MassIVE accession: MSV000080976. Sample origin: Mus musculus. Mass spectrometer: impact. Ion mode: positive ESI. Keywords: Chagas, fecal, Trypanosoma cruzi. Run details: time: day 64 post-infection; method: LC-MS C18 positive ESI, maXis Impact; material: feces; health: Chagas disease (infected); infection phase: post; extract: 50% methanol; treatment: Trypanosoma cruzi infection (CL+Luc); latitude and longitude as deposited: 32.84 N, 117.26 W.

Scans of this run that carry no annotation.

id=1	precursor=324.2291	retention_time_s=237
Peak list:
- 81.076 | 77
- 86.103 | 242
- 91.060 | 187
- 93.075 | 104
- 95.092 | 68
- 105.075 | 483
- 106.078 | 57
- 107.054 | 86
- 107.091 | 86
- 109.071 | 129
- 110.077 | 67
- 117.075 | 96
- 119.090 | 303
- 120.086 | 52
- 121.070 | 57
- 121.107 | 60
- 123.047 | 54
- 123.086 | 69
- 129.073 | 105
- 131.090 | 386
- 132.106 | 160
- 133.106 | 999
- 134.112 | 81
- 147.085 | 61
- 147.122 | 410
- 148.121 | 56
- 149.101 | 385
- 151.081 | 182
- 151.117 | 218
- 157.107 | 81
- 162.060 | 69
- 163.064 | 55
- 175.115 | 297
- 180.106 | 52
- 193.126 | 124
- 259.089 | 55

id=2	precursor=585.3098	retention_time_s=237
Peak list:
- 108.050 | 21
- 116.075 | 51
- 120.085 | 59
- 122.065 | 74
- 126.059 | 40
- 138.060 | 113
- 148.044 | 20
- 166.055 | 999
- 167.058 | 83
- 170.122 | 30
- 181.102 | 39
- 182.085 | 48
- 251.144 | 38
- 263.143 | 27
- 279.137 | 22
- 295.169 | 244
- 296.172 | 56
- 323.162 | 30
- 541.268 | 93
- 542.272 | 37

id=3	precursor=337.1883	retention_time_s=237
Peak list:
- 124.081 | 125
- 136.081 | 370
- 137.083 | 23
- 138.096 | 26
- 164.075 | 999
- 165.077 | 76
- 181.101 | 68
- 182.085 | 190
- 277.158 | 21
- 323.163 | 40

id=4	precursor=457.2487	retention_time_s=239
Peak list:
- 70.072 | 54
- 86.103 | 133
- 98.066 | 59
- 107.054 | 171
- 110.077 | 43
- 116.075 | 98
- 120.086 | 110
- 121.070 | 64
- 126.096 | 360
- 127.099 | 66
- 130.091 | 64
- 131.089 | 49
- 143.123 | 186
- 144.085 | 48
- 144.107 | 313
- 145.111 | 48
- 150.069 | 42
- 173.137 | 49
- 180.107 | 125
- 181.106 | 45
- 206.095 | 53
- 206.122 | 999
- 207.127 | 181
- 208.127 | 57
- 211.148 | 54
- 229.160 | 91
- 267.130 | 44
- 291.175 | 185
- 292.158 | 219
- 293.163 | 75
- 295.101 | 42
- 309.184 | 550
- 310.189 | 118
- 330.159 | 56
- 331.169 | 44
- 455.232 | 88

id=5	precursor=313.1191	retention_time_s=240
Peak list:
- 79.059 | 36
- 81.076 | 35
- 95.056 | 29
- 105.050 | 45
- 107.054 | 999
- 108.058 | 80
- 117.075 | 58
- 120.088 | 29
- 121.032 | 40
- 131.054 | 33
- 131.092 | 45
- 145.070 | 245
- 147.049 | 92
- 149.065 | 29
- 155.067 | 45
- 161.063 | 37
- 173.064 | 173
- 173.136 | 33
- 203.085 | 40
- 207.083 | 31
- 219.085 | 87
- 221.100 | 187
- 231.084 | 428
- 232.084 | 87
- 239.110 | 38
- 248.087 | 29
- 249.096 | 316
- 250.095 | 37
- 259.080 | 182
- 260.084 | 87
- 267.104 | 60
- 276.078 | 33
- 277.089 | 532
- 278.093 | 82
- 295.099 | 172
- 296.102 | 29

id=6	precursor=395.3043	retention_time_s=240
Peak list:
- 86.103 | 383
- 95.090 | 135
- 107.091 | 122
- 117.075 | 121
- 119.090 | 233
- 120.086 | 421
- 121.104 | 313
- 129.076 | 137
- 147.085 | 264
- 151.081 | 157
- 161.101 | 127
- 163.081 | 226
- 169.103 | 131
- 173.099 | 204
- 175.079 | 237
- 180.106 | 127
- 185.101 | 131
- 187.117 | 140
- 187.149 | 485
- 189.094 | 154
- 201.097 | 157
- 201.130 | 133
- 203.110 | 158
- 215.110 | 215
- 225.166 | 209
- 243.176 | 328
- 253.162 | 184
- 271.173 | 401
- 342.245 | 606
- 343.248 | 225
- 359.274 | 477
- 360.255 | 354
- 375.266 | 157
- 377.282 | 999
- 378.285 | 246
- 393.228 | 176

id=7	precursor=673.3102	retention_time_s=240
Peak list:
- 126.096 | 61
- 136.082 | 45
- 164.078 | 44
- 180.108 | 80
- 182.086 | 61
- 183.092 | 37
- 187.147 | 35
- 201.127 | 35
- 215.141 | 50
- 263.144 | 64
- 267.111 | 42
- 303.173 | 50
- 325.113 | 40
- 325.155 | 52
- 334.194 | 42
- 339.189 | 39
- 343.167 | 628
- 344.176 | 999
- 345.178 | 209
- 361.178 | 50
- 371.165 | 53
- 397.263 | 54
- 468.249 | 74
- 469.256 | 311
- 470.262 | 113
- 534.176 | 36
- 534.218 | 164
- 548.207 | 338
- 549.210 | 161
- 550.210 | 48
- 552.233 | 280
- 553.233 | 147
- 554.235 | 60
- 670.357 | 39
- 671.272 | 53
- 671.326 | 92

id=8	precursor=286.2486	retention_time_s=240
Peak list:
- 70.070 | 26
- 84.086 | 25
- 91.059 | 37
- 93.077 | 29
- 95.091 | 38
- 105.074 | 30
- 107.051 | 25
- 109.104 | 31
- 135.092 | 26
- 135.124 | 31
- 145.107 | 34
- 146.108 | 24
- 147.087 | 33
- 157.092 | 28
- 159.085 | 24
- 159.123 | 29
- 184.171 | 23
- 189.131 | 35
- 233.159 | 37
- 250.220 | 210
- 251.224 | 61
- 268.231 | 999
- 269.233 | 117
- 270.235 | 23

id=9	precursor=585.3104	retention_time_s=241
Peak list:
- 86.101 | 31
- 108.051 | 33
- 116.075 | 73
- 120.085 | 117
- 122.065 | 92
- 124.079 | 21
- 126.060 | 70
- 138.059 | 112
- 148.044 | 36
- 166.054 | 999
- 167.059 | 73
- 180.106 | 38
- 181.100 | 25
- 182.085 | 40
- 210.079 | 30
- 229.160 | 24
- 251.143 | 69
- 261.162 | 25
- 263.143 | 38
- 277.156 | 37
- 279.136 | 51
- 295.168 | 252
- 296.174 | 53
- 323.160 | 48
- 541.269 | 91
- 542.275 | 32
- 567.286 | 25
- 582.375 | 22
- 583.314 | 30
- 583.381 | 51

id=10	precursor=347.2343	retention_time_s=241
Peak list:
- 91.060 | 177
- 93.075 | 144
- 105.075 | 321
- 107.090 | 252
- 119.091 | 271
- 121.106 | 185
- 131.090 | 375
- 133.106 | 317
- 143.090 | 337
- 145.106 | 647
- 147.122 | 463
- 149.079 | 193
- 151.079 | 148
- 157.106 | 516
- 159.122 | 999
- 161.137 | 491
- 171.121 | 372
- 173.136 | 404
- 183.123 | 165
- 185.100 | 160
- 185.136 | 246
- 197.136 | 166
- 199.117 | 146
- 199.153 | 147
- 201.095 | 185
- 203.111 | 359
- 209.137 | 163
- 217.127 | 240
- 251.184 | 231
- 253.199 | 332
- 254.206 | 189
- 265.199 | 274
- 273.170 | 653
- 311.203 | 508
- 329.215 | 623
- 345.191 | 436

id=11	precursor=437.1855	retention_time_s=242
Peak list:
- 72.088 | 50
- 118.090 | 28
- 120.089 | 21
- 180.104 | 35
- 181.056 | 28
- 263.087 | 45
- 291.074 | 25
- 306.058 | 21
- 316.062 | 30
- 323.095 | 26
- 346.072 | 32
- 348.090 | 62
- 349.075 | 87
- 350.077 | 27
- 366.100 | 86
- 367.102 | 42
- 378.100 | 999
- 379.104 | 314
- 380.108 | 41
- 420.146 | 400
- 421.152 | 100
- 435.193 | 27
- 435.235 | 28

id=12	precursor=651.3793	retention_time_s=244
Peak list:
- 116.076 | 185
- 212.132 | 152
- 229.158 | 292
- 230.142 | 90
- 233.169 | 114
- 261.163 | 203
- 264.127 | 625
- 265.130 | 131
- 282.138 | 532
- 311.179 | 493
- 312.182 | 126
- 339.174 | 437
- 340.177 | 100
- 341.189 | 635
- 342.191 | 172
- 351.175 | 122
- 359.199 | 999
- 360.203 | 231
- 369.185 | 484
- 370.188 | 123
- 377.210 | 408
- 387.195 | 707
- 388.197 | 181
- 395.220 | 188
- 405.203 | 289
- 406.208 | 94
- 423.215 | 159
- 452.256 | 319
- 453.260 | 96
- 482.268 | 299
- 483.272 | 110
- 500.278 | 317
- 501.281 | 99
- 518.289 | 125
- 567.320 | 152
- 597.330 | 231
